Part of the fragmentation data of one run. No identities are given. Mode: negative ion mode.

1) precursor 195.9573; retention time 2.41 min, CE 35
59.0134		16
74.9918		5
122.0243		12
146.8282		5
160.8416		100

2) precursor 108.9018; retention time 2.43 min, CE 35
54.7538		83
58.6413		87
60.2671		80
60.3778		84
61.2250		84
66.4262		86
76.4820		100
87.9306		77
88.7006		92

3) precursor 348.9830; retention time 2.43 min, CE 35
111.0196		100
155.0094		35

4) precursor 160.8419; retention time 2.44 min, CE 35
51.0538		29
59.0134		41
61.9880		24
79.8965		24
125.0729		23
160.8415		100

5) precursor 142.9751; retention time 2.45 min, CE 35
59.0135		100

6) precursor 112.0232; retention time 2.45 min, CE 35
50.0764		72
51.0413		68
56.9756		59
70.8996		71
83.9144		68
112.0228		100

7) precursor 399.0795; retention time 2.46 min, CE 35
111.0196		100
155.0093		49

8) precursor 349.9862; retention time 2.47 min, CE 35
108.9014		3
111.0196		100
112.0163		4
112.0229		30
155.0094		31
156.0062		3
156.0126		14

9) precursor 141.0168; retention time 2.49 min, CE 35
59.0135		100

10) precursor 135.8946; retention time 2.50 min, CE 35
61.9879		3
65.0142		26
66.0094		10
66.0173		3
92.0250		100
93.0284		11
99.9254		2
100.9253		3
133.0150		3
135.8942		8

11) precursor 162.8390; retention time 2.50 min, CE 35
50.4104		9
56.1993		7
59.8851		9
66.7913		8
68.2401		9
81.7182		7
89.0240		100
118.2426		7
162.8385		41

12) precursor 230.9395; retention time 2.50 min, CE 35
59.0132		5
111.0196		100
132.8619		4
149.9881		5
155.0092		16
189.8699		5

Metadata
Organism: Vibrio cholerae
Acquired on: Thermo Fusion Orbitrap
This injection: method: hilic neg; material: bacterial cells; strain: N16961 background; genotype: wild type; sample source: Bacterial origin
Dataset: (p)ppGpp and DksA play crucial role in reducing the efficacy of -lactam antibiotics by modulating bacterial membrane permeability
